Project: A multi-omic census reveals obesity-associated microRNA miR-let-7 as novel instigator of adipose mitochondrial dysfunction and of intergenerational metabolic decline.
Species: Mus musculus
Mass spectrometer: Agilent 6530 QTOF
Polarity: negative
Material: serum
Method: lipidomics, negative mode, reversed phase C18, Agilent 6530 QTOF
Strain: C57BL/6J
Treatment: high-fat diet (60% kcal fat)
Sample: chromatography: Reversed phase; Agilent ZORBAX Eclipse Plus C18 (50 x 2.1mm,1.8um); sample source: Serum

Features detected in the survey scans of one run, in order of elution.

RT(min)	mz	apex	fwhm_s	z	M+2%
0.97	300.012	1.7e3	43	-	-
0.98	630.389	3.1e3	5	-	-
0.98	564.331	2.7e3	10	-	-
0.98	737.344	2.5e3	11	-	-
0.98	645.374	1.5e3	4	-	-
0.98	499.268	1.5e3	4	-	-
0.98	598.352	1.4e3	6	-	-
0.98	212.100	1.3e3	7	-	-
0.98	495.297	1.3e3	8	-	-
0.98	239.129	1.3e3	6	-	-
0.98	995.035	1.2e3	5	-	-
0.99	336.187	2.5e3	5	-	-
0.99	121.034	1.5e3	8	-	-
0.99	571.333	1.2e3	5	-	-
0.99	459.251	1.1e3	3	-	-
1.00	563.333	2.3e3	5	-	-
1.00	195.087	2.0e3	7	-	-
1.00	329.019	1.5e3	5	-	-
1.00	1080.006	1.4e3	5	-	-
1.00	241.217	1.3e3	5	-	-
1.01	708.354	3.3e3	10	-	-
1.01	733.467	2.0e3	8	1	-
1.01	599.358	1.7e3	5	-	-
1.01	159.981	1.6e3	9	-	-
1.01	209.158	1.5e3	7	-	-
1.01	219.005	1.5e3	13	-	-
1.01	314.984	1.4e3	41	-	-
1.01	499.280	1.3e3	4	-	-
1.01	335.222	1.3e3	5	-	-
1.01	340.131	1.2e3	4	-	-
1.01	1227.680	1.1e3	7	1	-
1.01	277.187	3.6e3	29	-	-
1.01	218.936	3.5e3	30	-	-
1.01	568.331	3.4e3	11	-	-
1.01	475.221	2.9e3	11	-	-
1.01	235.172	2.5e3	6	-	-
1.01	221.023	2.5e3	13	-	-
1.01	556.317	2.0e3	5	-	-
1.01	573.341	1.8e3	9	-	-
1.01	510.305	1.4e3	13	-	-
1.01	762.440	1.3e3	7	-	-
1.01	639.346	1.1e3	2	-	-
1.02	565.333	1.5e3	12	-	-
1.02	183.008	1.3e3	16	-	-
1.02	647.355	1.3e3	6	-	-
1.02	185.047	1.2e3	11	-	-
1.02	186.041	1.2e3	4	-	-
1.02	784.338	1.2e3	9	-	-
1.03	181.012	2.1e3	21	-	-
1.03	185.157	2.1e3	9	-	-
1.03	451.274	1.6e3	6	-	-
1.03	236.975	1.3e3	10	-	-
1.03	647.345	1.3e3	4	-	-
1.03	640.308	1.1e3	3	-	-
1.03	233.027	1.1e3	4	-	-
1.04	1179.678	2.6e3	10	1	30
1.04	1203.679	2.1e3	8	1	-
1.04	459.257	1.4e3	9	-	-
1.04	817.202	1.2e3	8	-	-
1.04	842.339	1.2e3	9	-	-
1.04	690.422	1.2e3	6	-	-
1.05	233.157	3.2e3	5	-	-
1.05	689.438	2.3e3	5	-	-
1.05	340.125	1.6e3	3	-	-
1.05	1261.681	1.5e3	9	-	-
1.05	995.609	1.5e3	12	-	-
1.05	490.283	1.5e3	12	-	-
1.05	1617.002	1.4e3	7	1	66
1.05	774.446	1.3e3	6	1	-
1.05	455.240	1.1e3	3	-	-
1.06	528.311	3.6e3	7	-	-
1.06	294.182	1.9e3	9	-	-
1.06	563.325	1.6e3	3	-	-
1.06	303.159	1.4e3	9	-	-
1.06	685.356	3.4e3	10	-	-
1.06	605.352	3.0e3	6	-	-
1.06	221.157	2.7e3	10	-	-
1.06	718.414	2.2e3	4	-	-
1.06	1019.610	2.1e3	8	1	-
1.06	299.259	1.8e3	3	-	-
1.06	135.033	1.6e3	19	-	-
1.06	603.619	1.4e3	7	-	-
1.06	1169.677	1.4e3	8	1	-
1.06	1641.003	1.4e3	7	1	-
1.06	676.393	1.2e3	4	-	-
1.07	760.339	2.7e3	10	1	-
1.07	279.234	2.6e3	13	-	-
1.07	1043.609	1.9e3	5	1	-
1.07	800.421	1.2e3	4	-	-
1.07	530.318	1.2e3	3	-	-
1.07	664.298	1.2e3	5	-	-
1.08	645.405	2.1e3	9	-	-
1.08	431.234	1.9e3	3	-	-
1.08	675.415	1.9e3	8	-	-
1.08	766.356	1.7e3	11	1	-
1.08	601.348	1.4e3	7	-	-
1.08	280.162	1.4e3	6	-	-
1.08	128.038	1.4e3	20	-	-
1.09	250.148	3.3e3	5	1	-
1.09	583.294	3.0e3	7	-	-
1.09	483.242	2.5e3	2	-	-
1.09	560.297	1.1e3	9	-	-
1.10	337.227	1.6e3	8	-	-
1.10	361.166	1.5e3	5	-	-
1.10	101.023	1.5e3	16	-	-
1.10	407.248	1.2e3	3	-	-
1.11	305.218	3.3e3	13	-	-
1.11	352.216	1.8e3	24	-	-
1.11	294.186	1.8e3	8	-	-
1.11	291.201	3.2e3	31	-	-
1.11	566.340	2.4e3	11	-	-
1.11	756.398	2.2e3	5	1	-
1.11	519.297	1.6e3	7	-	-
1.11	730.415	1.6e3	8	-	-
1.11	640.291	1.2e3	5	-	-
1.11	563.316	1.1e3	7	-	-
1.12	309.178	3.1e3	12	-	-
1.12	155.006	2.6e3	51	-	-
1.12	674.392	2.5e3	7	-	-
1.12	475.259	2.3e3	2	-	-
1.12	353.211	1.9e3	14	-	-
1.12	325.189	1.5e3	3	-	-
1.12	447.218	1.4e3	9	-	-
1.12	369.212	1.3e3	3	-	-
1.12	381.245	1.2e3	12	-	-
1.12	373.018	1.1e3	2	-	-
1.12	297.087	1.1e3	23	-	-
1.13	686.371	3.2e3	2	-	-
1.13	559.292	2.6e3	12	-	-
1.13	195.085	2.1e3	4	-	-
1.13	341.116	1.7e3	15	-	-
1.13	403.240	1.6e3	6	-	-
1.13	133.035	1.5e3	18	-	-
1.13	195.997	1.1e3	5	-	-
1.14	475.213	2.6e3	3	-	-
1.14	511.311	1.8e3	6	1	-
1.14	159.981	1.8e3	5	-	-
1.14	553.294	1.7e3	5	-	-
1.14	612.324	1.6e3	12	-	-
1.14	632.372	1.4e3	2	-	-
1.14	639.367	1.2e3	4	-	-
1.14	670.392	1.1e3	8	-	-
1.15	212.103	1.2e3	19	-	-
1.16	345.247	1.2e3	2	-	-
1.16	517.276	1.1e3	4	-	-
1.16	686.382	2.7e3	5	-	-
1.16	652.372	1.9e3	2	-	-
1.16	435.252	1.9e3	5	-	-
1.16	592.307	1.8e3	9	-	-
1.17	1213.682	2.8e3	6	1	30
1.17	236.975	1.6e3	8	-	-
1.17	1289.669	1.1e3	6	1	-
1.18	584.351	3.3e3	7	1	-
1.18	1207.668	2.6e3	6	1	35
1.18	532.306	2.1e3	8	-	-
1.18	303.003	1.6e3	29	-	-
1.18	1627.008	1.5e3	5	1	45
1.18	447.209	1.1e3	31	-	-
1.19	240.979	1.9e3	23	-	-
1.19	435.258	1.6e3	6	-	-
1.19	761.452	1.3e3	7	-	-
1.19	556.606	1.3e3	6	-	-
1.19	983.022	1.2e3	4	-	-
1.20	588.352	1.2e3	7	-	-
1.21	558.346	2.4e3	9	-	-
1.21	532.313	1.8e3	5	-	-
1.21	531.332	1.7e3	4	-	-
1.21	1571.018	1.5e3	5	1	42
1.21	513.288	1.4e3	5	-	-
1.21	876.344	1.3e3	12	-	-
1.22	441.268	2.2e3	8	-	-
1.22	172.034	1.5e3	13	-	-
1.22	467.286	1.4e3	8	1	56
1.23	292.032	3.6e3	12	-	-
1.23	794.343	2.5e3	10	1	-
1.23	475.226	2.2e3	4	-	-
1.23	249.980	2.0e3	10	-	-
1.23	431.236	1.7e3	5	-	-
1.23	515.266	1.6e3	5	-	-
1.23	1157.694	1.5e3	8	1	-
1.23	202.037	1.1e3	10	-	-
1.24	1594.013	3.3e3	5	1	31
1.24	301.006	2.9e3	31	-	-
1.24	686.372	2.2e3	6	-	-
1.24	800.364	1.7e3	8	1	-
1.24	947.612	1.7e3	4	1	-
1.24	219.009	1.3e3	4	-	-
1.24	634.356	1.2e3	15	-	-
1.24	753.191	1.2e3	14	-	-
1.25	668.344	3.5e3	7	1	-
1.25	217.126	2.2e3	5	-	-
1.25	431.229	1.8e3	3	-	-
1.25	282.255	1.2e3	43	-	-
1.25	195.088	1.9e3	18	-	-
1.26	113.074	3.0e3	8	-	-
1.26	397.239	2.1e3	7	-	-
1.26	378.244	1.1e3	14	-	-
1.27	401.140	1.5e3	10	-	-
1.27	413.279	1.4e3	2	-	-
1.28	377.234	2.0e3	5	-	-
1.28	365.269	1.7e3	5	-	-
1.29	513.326	3.5e3	9	-	-
1.29	247.173	1.5e3	6	-	-
1.29	375.183	1.5e3	12	-	-
1.29	306.188	1.3e3	5	-	-
1.29	321.003	1.1e3	9	-	-
1.30	317.176	1.4e3	7	-	-
1.30	717.423	1.3e3	10	-	-
1.30	294.183	1.3e3	14	-	-
1.30	267.096	1.2e3	5	-	-
1.31	598.374	2.2e3	7	1	-
1.31	221.021	2.2e3	5	-	-
1.31	739.361	1.7e3	8	-	-
1.31	363.182	1.5e3	6	-	-
1.32	363.178	1.9e3	4	-	-
1.32	664.397	1.7e3	9	-	-
1.32	610.366	1.1e3	9	-	-
1.33	506.327	2.8e3	8	1	-
1.33	224.028	2.7e3	92	-	-
1.33	211.173	2.5e3	7	-	-
1.33	381.261	1.8e3	5	-	-
1.33	239.064	1.5e3	9	-	-
1.33	902.358	1.4e3	9	1	-
1.33	565.183	1.4e3	5	-	-
1.33	634.339	1.3e3	6	-	-
1.33	1183.708	1.1e3	6	1	-
1.34	1101.708	3.4e3	5	1	25
1.34	305.214	2.6e3	5	-	-
1.34	826.374	1.9e3	7	1	-
1.34	581.626	1.4e3	7	-	-
1.35	820.358	1.7e3	8	1	-
1.35	587.360	1.1e3	11	-	-
1.35	367.233	3.2e3	7	1	-
1.35	225.009	2.4e3	12	-	-
1.35	121.035	1.6e3	30	-	-
1.35	514.324	1.6e3	10	-	-
1.35	219.005	1.5e3	5	-	-
1.35	337.237	1.3e3	10	-	-
1.37	335.038	1.3e3	19	-	-
1.38	673.397	2.0e3	10	1	-
1.38	359.003	1.2e3	9	-	-
1.40	227.204	1.8e3	39	-	-
1.40	171.136	1.1e3	4	-	-
1.41	560.302	2.1e3	7	1	-
1.41	422.140	1.5e3	10	-	-
1.42	240.978	1.1e3	9	-	-
1.43	353.218	2.9e3	3	-	-
1.43	256.239	2.0e3	73	-	-
1.44	541.368	1.3e3	7	-	-
1.44	337.231	1.2e3	8	-	-
1.44	161.050	1.2e3	11	-	-
1.45	630.377	1.9e3	13	-	-
1.47	291.011	2.5e3	45	-	-
1.47	116.975	2.1e3	34	-	-
1.47	536.267	2.0e3	8	-	-
1.47	195.085	1.6e3	4	-	-
1.48	353.211	2.9e3	6	-	-
1.48	454.267	2.5e3	6	-	-
1.48	425.274	2.2e3	12	-	-
1.48	219.009	1.7e3	10	-	-
1.49	292.032	1.7e3	7	-	-
1.49	650.371	1.3e3	8	-	-
1.49	557.342	1.3e3	10	-	-
1.49	359.000	1.1e3	4	-	-
1.49	629.371	2.3e3	13	-	-
1.49	423.153	1.3e3	6	-	-
1.50	374.996	2.7e3	30	-	-
1.50	158.942	2.1e3	21	-	-
1.51	101.007	1.9e3	12	-	-
1.52	297.249	1.5e3	4	-	-
1.53	221.018	1.9e3	12	-	-
1.54	703.006	1.2e3	19	-	-
1.54	273.189	1.9e3	5	-	-
1.54	621.002	1.5e3	26	-	-
1.54	96.972	1.2e3	42	-	-
1.54	121.036	1.1e3	6	-	-
1.56	436.284	1.8e3	6	1	-
1.56	301.011	1.4e3	3	-	-
1.56	138.024	1.4e3	26	-	-
1.57	219.008	1.4e3	2	-	-
1.58	195.088	1.5e3	8	-	-
1.58	311.172	1.1e3	23	-	-
1.59	397.231	1.4e3	23	-	-
1.59	215.038	1.2e3	16	-	-
1.59	627.020	1.5e3	24	-	-
1.59	708.444	1.3e3	22	-	-
1.60	283.036	1.4e3	10	-	-
1.60	397.228	1.2e3	4	-	-
1.61	331.192	3.0e3	6	-	-
1.61	585.348	2.6e3	14	-	-
1.61	309.180	2.5e3	40	-	-
1.61	225.005	2.3e3	5	-	-
1.61	545.017	2.2e3	33	-	-
1.62	566.384	1.8e3	7	1	-
1.62	130.947	1.4e3	19	-	-
1.62	101.023	1.2e3	4	-	-
1.63	379.248	1.4e3	7	-	-
1.64	389.196	2.0e3	8	-	-
1.64	213.189	1.7e3	7	-	-
1.64	586.350	1.5e3	14	-	-
1.64	401.144	1.5e3	5	-	-
1.64	361.161	1.3e3	5	-	-
1.64	551.034	1.3e3	28	-	-
1.64	382.298	2.0e3	6	1	-
1.65	542.324	1.2e3	14	-	-
1.66	422.148	1.4e3	17	-	-
1.66	471.198	1.2e3	7	-	-
1.67	300.009	1.3e3	4	-	-
1.69	174.005	2.3e3	26	-	-
1.69	423.150	1.8e3	17	-	-
1.69	202.031	1.2e3	4	-	-
1.70	233.030	2.2e3	34	-	-
1.70	171.099	1.2e3	6	-	-
1.72	197.966	2.1e3	21	-	-
1.72	155.006	1.8e3	11	-	-
1.73	421.160	3.1e3	25	-	-
1.73	353.206	2.2e3	17	-	-
1.73	159.980	2.1e3	22	-	-
1.73	423.275	1.5e3	7	-	-
1.73	305.221	1.6e3	12	-	-
1.73	407.317	1.5e3	6	-	-
1.73	96.971	1.2e3	10	-	-
1.75	376.104	1.8e3	21	-	-
1.75	219.008	1.6e3	41	-	-
1.76	541.320	2.1e3	10	-	-
1.76	221.020	1.9e3	2	-	-
1.76	422.142	1.6e3	6	-	-
1.76	680.412	1.2e3	6	-	-
1.77	335.038	1.6e3	15	-	-
1.78	401.138	1.7e3	23	-	-
1.78	283.041	1.4e3	3	-	-
1.78	101.023	1.2e3	9	-	-
1.78	373.014	1.6e3	33	-	-
1.78	203.032	1.3e3	23	-	-
1.78	764.440	1.1e3	7	-	-
1.79	356.236	1.1e3	3	-	-
1.80	269.094	1.7e3	19	-	-
1.80	253.038	1.5e3	6	-	-
1.80	620.339	1.2e3	4	-	-
1.81	179.058	2.3e3	29	-	-
1.81	195.086	1.7e3	9	-	-
1.82	475.213	2.7e3	16	1	-
1.82	197.053	2.2e3	58	-	-
1.82	101.008	1.9e3	6	-	-
1.82	240.978	1.3e3	4	-	-
1.82	762.362	1.2e3	5	1	-
1.82	183.010	1.2e3	8	-	-
1.82	202.039	1.1e3	5	-	-
1.83	1269.744	3.1e3	7	1	32
1.83	301.008	2.7e3	11	-	-
1.83	221.025	2.7e3	5	-	-
1.83	612.389	2.5e3	7	1	-
1.83	586.380	1.7e3	7	-	-
1.83	1351.745	1.6e3	7	-	-
1.83	620.332	1.2e3	11	-	-
1.83	1345.727	1.2e3	6	-	-
1.83	161.048	1.1e3	15	-	-
1.83	568.362	2.4e3	8	1	-
1.83	463.291	2.2e3	10	-	-
1.83	253.035	1.7e3	49	-	-
1.83	375.182	1.7e3	13	-	-
1.83	762.354	1.5e3	10	1	-
1.83	561.340	1.3e3	9	-	-
1.83	303.003	1.3e3	20	-	-
1.84	218.936	3.2e3	20	-	-
1.84	1629.100	2.4e3	5	1	43
1.84	217.125	2.3e3	11	-	-
1.84	1263.729	2.2e3	6	1	28
1.84	829.390	1.3e3	12	-	-
1.84	608.395	1.3e3	3	-	-
1.85	642.398	2.8e3	8	-	-
1.85	275.205	2.6e3	7	-	-
1.85	195.084	1.7e3	10	-	-
1.85	181.012	1.7e3	12	-	-
1.85	352.218	1.2e3	20	-	-
1.86	822.373	2.9e3	13	-	-
1.86	904.373	2.2e3	13	-	-
1.86	419.258	1.5e3	12	-	-
1.86	447.210	1.2e3	19	-	-
1.87	828.388	3.0e3	13	-	-
1.87	335.219	1.2e3	7	-	-
1.88	240.980	1.4e3	17	-	-
1.88	640.343	1.3e3	13	1	-
1.88	340.128	2.2e3	25	-	-
1.88	292.030	2.0e3	16	-	-
1.88	823.371	1.7e3	11	-	-
1.88	337.236	1.5e3	9	-	-
1.88	482.157	1.1e3	43	-	-
1.89	437.290	1.8e3	6	1	-
1.89	300.010	1.6e3	14	-	-
1.89	171.137	1.4e3	21	-	-
1.89	202.036	1.4e3	10	-	-
1.90	333.207	3.6e3	6	-	-
1.90	225.007	3.3e3	45	-	-
1.90	400.149	3.1e3	116	-	-
1.90	461.295	2.4e3	5	1	-
1.90	643.391	1.9e3	11	-	-
1.90	497.296	1.2e3	13	-	-
1.90	345.077	1.1e3	10	-	-
1.90	905.373	1.1e3	15	-	-
